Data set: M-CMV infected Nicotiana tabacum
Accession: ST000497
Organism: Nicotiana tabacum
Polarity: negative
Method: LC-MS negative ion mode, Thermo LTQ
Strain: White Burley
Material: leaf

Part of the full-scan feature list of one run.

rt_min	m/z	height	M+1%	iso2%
5.73	697.0	8.6e3	37	25
5.73	870.8	7.4e3	-	-
5.73	722.5	6.7e3	64	-
5.74	318.6	2.2e6	18	2
5.74	317.8	7.3e5	-	-
5.74	316.9	1.3e5	-	-
5.74	637.6	9.5e4	31	6
5.74	653.4	1.5e4	42	23
5.74	664.4	1.4e4	36	-
5.74	764.6	1.4e4	52	27
5.74	364.4	1.1e4	-	-
5.74	315.6	7.9e3	-	-
5.74	416.4	5.4e3	-	-
5.74	365.4	4.5e3	-	-
5.74	448.6	4.5e3	29	-
5.75	703.7	7.8e3	65	-
5.75	650.6	7.6e3	61	-
5.75	663.2	6.7e3	-	-
5.75	387.4	5.9e3	-	-
5.75	873.0	4.6e3	-	-
5.76	599.4	1.5e4	35	17
5.76	452.4	7.1e3	37	-
5.76	856.1	4.4e3	-	-
5.76	594.1	1.0e4	-	-
5.76	580.3	4.6e3	55	-
5.76	857.3	4.6e3	-	-
5.77	328.8	6.0e3	-	-
5.77	352.4	5.5e3	-	-
5.78	283.4	1.4e6	20	3
5.78	567.1	3.5e4	-	-
5.78	667.2	1.0e4	-	-
5.78	629.1	9.1e3	57	19
5.78	729.3	8.6e3	68	-
5.78	922.8	7.6e3	-	-
5.78	615.2	6.1e3	27	-
5.78	994.2	5.1e3	-	-
5.80	847.5	8.7e3	-	-
5.80	855.6	7.9e3	-	-
5.80	350.5	6.2e3	-	-
5.80	277.4	6.2e3	-	-
5.80	668.5	5.6e3	-	-
5.80	661.8	5.1e3	-	-
5.80	884.6	4.9e3	-	-
5.80	679.3	4.6e3	-	-
5.81	751.4	1.2e4	-	-
5.81	749.5	7.7e3	-	-
5.81	395.2	4.6e3	-	-
5.82	345.4	4.2e5	24	-
5.82	227.3	3.1e4	19	7
5.82	517.6	1.9e4	44	-
5.82	301.0	1.9e4	-	-
5.82	653.4	1.0e4	42	-
5.82	713.7	8.2e3	-	-
5.82	399.0	6.5e3	-	-
5.82	417.5	6.5e3	-	-
5.82	659.0	4.9e3	-	-
5.82	343.5	4.5e3	-	-
5.82	445.5	9.4e4	36	15
5.82	403.5	3.6e4	33	22
5.82	559.6	3.2e4	55	26
5.82	717.7	2.8e4	-	-
5.82	644.7	1.7e4	-	-
5.82	135.0	1.6e4	-	-
5.82	309.5	1.2e4	-	-
5.82	459.6	1.0e4	-	-
5.82	856.2	6.0e3	-	-
5.82	662.9	5.1e3	-	-
5.82	399.9	4.6e3	-	-
5.83	759.7	3.3e4	61	-
5.83	385.1	1.3e4	28	-
5.83	790.7	1.2e4	-	-
5.83	359.4	1.1e4	-	-
5.83	923.4	8.1e3	-	-
5.84	429.0	2.3e4	29	6
5.84	712.6	1.4e4	-	-
5.84	401.0	2.3e4	23	-
5.84	311.4	1.9e4	31	-
5.84	669.5	7.1e3	-	-
5.84	355.0	6.5e3	-	-
5.84	373.7	6.3e3	-	-
5.84	762.8	5.9e3	-	-
5.84	428.3	5.2e3	-	-
5.84	384.4	5.0e3	-	-
5.85	599.3	1.2e4	38	-
5.86	357.2	1.9e4	-	-
5.86	844.7	1.8e4	-	-
5.86	789.6	1.7e4	-	-
5.86	373.3	8.7e3	-	-
5.86	752.5	4.7e3	-	-
5.87	637.0	6.0e3	-	-
5.87	670.8	5.9e3	-	-
5.87	638.0	5.1e3	-	-
5.88	513.3	1.3e4	27	-
5.88	943.5	5.0e3	58	-
5.88	745.3	1.3e5	43	-
5.88	843.7	4.3e4	-	-
5.88	845.7	1.0e4	-	-
5.88	779.7	6.2e3	63	-
5.89	821.7	1.0e4	-	-
5.90	770.6	4.7e3	69	-
5.91	671.6	3.9e4	43	15
5.92	480.5	1.3e5	34	7
5.92	542.0	1.4e4	31	-
5.92	859.6	7.9e3	-	-
5.92	396.5	6.3e3	-	-
5.92	570.2	5.7e3	50	-
5.92	297.4	5.6e3	29	-
5.93	858.7	4.4e3	-	-
5.94	822.7	5.9e3	-	-
5.94	721.7	5.7e3	-	-
5.94	717.1	4.5e3	-	-
5.94	166.1	7.3e3	-	-
5.95	873.3	9.9e3	-	-
5.95	695.6	6.9e3	-	-
5.96	831.1	4.7e3	-	-
5.97	598.8	6.8e3	-	-
5.97	527.6	6.4e3	54	-
5.97	884.6	5.9e3	-	-
5.97	599.4	5.6e4	35	8
5.97	917.5	5.5e3	-	-
5.97	777.6	5.3e3	-	-
5.98	719.6	3.0e4	42	-
5.98	885.2	1.5e4	-	-
5.98	592.7	5.4e3	-	-
5.99	743.6	2.1e4	63	-
5.99	718.7	1.7e4	-	-
5.99	749.5	6.5e3	50	-
5.99	807.4	5.3e3	71	-
6.01	747.3	1.7e4	50	-
6.01	886.2	7.4e3	-	-
6.01	731.7	6.1e3	-	-
6.02	871.3	1.0e4	72	-
6.04	907.4	2.5e4	49	20
6.04	874.7	1.4e4	-	-
6.04	955.6	1.0e4	25	-
6.04	858.9	5.8e3	-	-
6.04	350.7	5.6e3	-	-
6.05	693.5	1.9e4	39	-
6.05	887.3	4.8e3	-	-
6.06	741.5	8.7e4	44	-
6.06	393.3	9.1e3	38	-
6.07	765.6	5.8e3	-	-
6.08	618.7	7.4e3	-	-
6.08	423.5	4.9e3	-	-
6.09	871.5	7.2e3	-	-
6.10	793.7	1.3e5	45	18
6.10	311.4	2.2e4	25	5
6.10	859.2	1.1e4	64	-
6.11	873.7	2.0e4	-	-
6.11	871.1	7.3e3	-	-
6.12	328.5	8.6e3	-	-
6.12	367.5	4.7e3	31	-
6.12	409.5	4.6e3	-	-
6.13	373.0	4.3e4	21	-
6.13	329.1	2.8e4	20	-
6.13	937.5	5.5e3	-	-
6.14	815.7	5.2e5	46	21
6.14	173.0	1.7e4	-	-
6.14	161.1	8.8e3	-	-
6.14	106.9	5.0e3	-	-
6.15	667.5	6.3e3	-	-
6.15	519.6	4.6e3	-	-
6.16	859.5	9.6e3	-	-
6.19	280.5	5.7e3	-	-
6.20	859.8	1.2e4	73	-
6.21	185.1	2.0e4	-	-
6.21	862.3	7.4e3	-	-
6.21	848.3	7.0e3	-	-
6.21	847.3	5.2e3	-	-
6.21	164.1	4.8e3	-	-
6.22	373.0	2.6e5	30	6
6.22	659.2	4.9e4	-	-
6.22	873.1	1.2e4	-	-
6.22	255.3	4.1e5	19	2
6.22	372.8	4.0e5	19	4
6.22	329.1	2.2e5	21	-
6.22	91.0	1.1e5	7	-
6.22	134.9	1.1e5	5	4
6.22	328.4	5.3e4	-	-
6.22	659.6	4.8e4	28	-
6.22	371.6	2.7e4	-	-
6.22	859.4	1.7e4	54	28
6.22	658.7	1.1e4	-	-
6.22	697.6	7.3e3	53	-
6.22	675.0	4.9e3	-	-
6.22	167.1	4.9e3	-	-
6.22	869.6	4.7e3	-	-
6.23	112.0	3.9e4	-	-
6.23	371.0	6.4e3	-	-
6.23	870.6	4.9e3	-	-
6.23	102.0	4.6e3	-	-
6.24	913.4	3.4e4	54	24
6.24	841.6	9.8e3	46	-
6.24	845.4	9.3e3	-	-
6.24	745.5	8.6e3	-	-
6.24	935.4	4.7e3	51	-
6.28	144.9	2.9e4	-	-
6.28	165.1	1.3e4	-	-
6.29	133.0	5.0e3	-	-
6.30	254.6	4.5e3	-	-
